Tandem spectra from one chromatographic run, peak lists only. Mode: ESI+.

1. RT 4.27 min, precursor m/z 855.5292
| m/z | rel. int. |
|---|---|
| 89.0596 | 41 |
| 411.2222 | 160 |
| 429.2321 | 134 |
| 447.2445 | 894 |
| 465.2527 | 999 |
| 489.0263 | 51 |

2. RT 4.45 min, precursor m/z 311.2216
| m/z | rel. int. |
|---|---|
| 67.0546 | 242 |
| 71.0858 | 200 |
| 81.0701 | 240 |
| 83.0857 | 148 |
| 93.0700 | 186 |
| 95.0856 | 289 |
| 99.0806 | 208 |
| 107.0856 | 167 |
| 109.1013 | 323 |
| 119.0855 | 129 |
| 121.1013 | 202 |
| 133.1012 | 135 |
| 139.1118 | 297 |
| 151.1121 | 137 |
| 155.1068 | 209 |
| 275.2007 | 359 |
| 293.2111 | 886 |
| 311.2199 | 999 |

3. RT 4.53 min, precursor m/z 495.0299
| m/z | rel. int. |
|---|---|
| 131.0492 | 73 |
| 221.0598 | 65 |
| 234.0677 | 123 |
| 246.9253 | 217 |
| 249.0548 | 93 |
| 262.0628 | 176 |
| 263.0703 | 53 |
| 304.9308 | 999 |
| 307.0605 | 45 |
| 308.0680 | 167 |
| 477.0196 | 152 |

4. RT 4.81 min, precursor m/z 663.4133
| m/z | rel. int. |
|---|---|
| 213.0800 | 92 |
| 229.0748 | 403 |
| 231.0901 | 97 |
| 243.0907 | 54 |
| 247.0858 | 219 |
| 251.0953 | 68 |
| 255.0905 | 161 |
| 267.0908 | 88 |
| 269.1060 | 400 |
| 273.1011 | 74 |
| 285.1014 | 174 |
| 287.1170 | 134 |
| 333.1729 | 128 |
| 351.1841 | 579 |
| 369.1950 | 999 |
| 370.1974 | 41 |
| 387.2061 | 51 |
| 392.2095 | 55 |

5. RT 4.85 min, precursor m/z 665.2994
| m/z | rel. int. |
|---|---|
| 89.0596 | 76 |
| 149.0603 | 123 |
| 213.0804 | 79 |
| 213.1137 | 77 |
| 227.1280 | 102 |
| 229.0747 | 293 |
| 231.0913 | 81 |
| 247.0862 | 192 |
| 255.0900 | 192 |
| 269.1066 | 250 |
| 285.1022 | 98 |
| 333.1736 | 475 |
| 351.1841 | 803 |
| 353.1994 | 139 |
| 362.2650 | 99 |
| 369.1950 | 999 |
| 392.2109 | 95 |
| 463.5379 | 79 |

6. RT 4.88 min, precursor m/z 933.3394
| m/z | rel. int. |
|---|---|
| 105.0336 | 72 |
| 149.0598 | 446 |
| 179.0013 | 70 |
| 197.0123 | 412 |
| 215.0227 | 187 |
| 223.0282 | 101 |
| 267.0543 | 409 |
| 285.0646 | 150 |
| 327.0535 | 180 |
| 345.0635 | 69 |
| 347.0113 | 53 |
| 371.0804 | 436 |
| 389.0912 | 68 |
| 451.0371 | 554 |
| 469.0473 | 389 |
| 619.2252 | 999 |

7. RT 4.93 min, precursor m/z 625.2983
| m/z | rel. int. |
|---|---|
| 131.0856 | 999 |
| 213.0676 | 452 |
| 269.1303 | 216 |
| 325.1927 | 143 |
| 373.2263 | 43 |

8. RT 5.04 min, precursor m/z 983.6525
| m/z | rel. int. |
|---|---|
| 337.2063 | 64 |
| 355.2156 | 794 |
| 357.1479 | 61 |
| 373.2264 | 999 |
| 391.2357 | 72 |
| 671.4752 | 217 |

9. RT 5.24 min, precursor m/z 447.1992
| m/z | rel. int. |
|---|---|
| 365.1435 | 85 |
| 383.1555 | 85 |
| 401.1671 | 782 |
| 419.1777 | 999 |
| 437.1877 | 156 |
| 442.1933 | 65 |

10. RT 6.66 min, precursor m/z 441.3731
| m/z | rel. int. |
|---|---|
| 69.0702 | 405 |
| 81.0700 | 421 |
| 95.0856 | 999 |
| 107.0854 | 291 |
| 109.1013 | 712 |
| 121.1011 | 573 |
| 123.1167 | 444 |
| 133.1012 | 359 |
| 135.1169 | 324 |
| 137.1326 | 255 |
| 147.1169 | 261 |
| 149.1328 | 334 |
| 161.1320 | 272 |
| 175.1485 | 252 |
| 191.1789 | 266 |
| 221.1904 | 446 |
| 405.3513 | 355 |
| 423.3689 | 425 |

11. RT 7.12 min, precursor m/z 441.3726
| m/z | rel. int. |
|---|---|
| 69.0703 | 118 |
| 81.0700 | 116 |
| 95.0856 | 390 |
| 107.0856 | 155 |
| 109.1012 | 250 |
| 119.0858 | 103 |
| 121.1012 | 171 |
| 123.1169 | 139 |
| 133.1011 | 128 |
| 135.1167 | 120 |
| 147.1168 | 122 |
| 175.0756 | 259 |
| 203.1797 | 312 |
| 205.1587 | 103 |
| 217.1951 | 135 |
| 345.2795 | 163 |
| 423.3622 | 164 |
| 441.3772 | 999 |

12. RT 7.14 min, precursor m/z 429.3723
| m/z | rel. int. |
|---|---|
| 57.0704 | 252 |
| 69.0702 | 318 |
| 71.0860 | 306 |
| 81.0700 | 399 |
| 85.1014 | 234 |
| 95.0855 | 520 |
| 97.1011 | 229 |
| 107.0858 | 270 |
| 109.1011 | 372 |
| 111.1168 | 209 |
| 121.1014 | 224 |
| 133.1013 | 232 |
| 135.1169 | 239 |
| 147.1168 | 224 |
| 165.0911 | 405 |
| 393.3518 | 556 |
| 411.3617 | 999 |
| 429.3776 | 838 |

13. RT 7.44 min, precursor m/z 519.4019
| m/z | rel. int. |
|---|---|
| 62.0127 | 37 |
| 82.9872 | 45 |
| 93.9575 | 49 |
| 189.7692 | 45 |
| 190.9230 | 43 |
| 235.1311 | 133 |
| 319.2248 | 364 |
| 332.0613 | 55 |
| 430.1826 | 51 |
| 519.4026 | 999 |

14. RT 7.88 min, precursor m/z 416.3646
| m/z | rel. int. |
|---|---|
| 150.0675 | 263 |
| 151.0755 | 999 |
| 152.0829 | 115 |
| 191.1066 | 265 |
| 205.1224 | 44 |
| 416.3651 | 853 |

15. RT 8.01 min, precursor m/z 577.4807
| m/z | rel. int. |
|---|---|
| 50.0565 | 43 |
| 57.0706 | 45 |
| 227.2011 | 348 |
| 228.2045 | 284 |
| 314.9151 | 62 |
| 321.2392 | 90 |
| 577.4803 | 999 |

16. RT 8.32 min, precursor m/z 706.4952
| m/z | rel. int. |
|---|---|
| 57.0704 | 164 |
| 59.0496 | 45 |
| 283.2625 | 59 |
| 327.0776 | 204 |
| 366.9049 | 44 |
| 371.0161 | 53 |
| 383.1404 | 466 |
| 439.2040 | 699 |
| 447.1314 | 50 |
| 453.0833 | 53 |
| 495.2661 | 999 |
| 551.3286 | 597 |
| 607.3895 | 476 |
| 644.0158 | 41 |
| 663.4523 | 300 |

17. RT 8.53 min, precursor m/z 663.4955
| m/z | rel. int. |
|---|---|
| 59.0496 | 96 |
| 91.9013 | 73 |
| 113.0478 | 61 |
| 145.8347 | 63 |
| 267.1205 | 999 |
| 283.2642 | 136 |
| 284.2629 | 66 |
| 292.8416 | 68 |
| 439.2044 | 81 |
| 495.2672 | 170 |
| 580.1514 | 70 |
| 663.4977 | 278 |

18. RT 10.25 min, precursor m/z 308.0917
| m/z | rel. int. |
|---|---|
| 57.9018 | 32 |
| 57.9354 | 44 |
| 113.9631 | 56 |
| 159.9693 | 81 |
| 202.8963 | 107 |
| 220.8864 | 73 |
| 220.9063 | 410 |
| 238.9172 | 157 |
| 243.9232 | 113 |
| 261.8863 | 195 |
| 308.0916 | 999 |

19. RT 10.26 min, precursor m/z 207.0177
| m/z | rel. int. |
|---|---|
| 115.9641 | 999 |
| 116.9720 | 46 |
| 133.9747 | 425 |
| 156.9908 | 69 |
| 165.9911 | 88 |
| 184.0016 | 171 |

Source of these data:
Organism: Homo sapiens
MS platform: Q Exactive
Study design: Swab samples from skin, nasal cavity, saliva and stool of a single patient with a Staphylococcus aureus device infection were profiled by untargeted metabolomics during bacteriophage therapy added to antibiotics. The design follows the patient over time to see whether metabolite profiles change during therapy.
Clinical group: Staphylococcus aureus device infection
Treatment: bacteriophage therapy with antibiotics
Method: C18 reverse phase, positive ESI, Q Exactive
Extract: ethanol-water (9:1)
Material: feces swab
Time: day 31
Data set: Bacteriophage
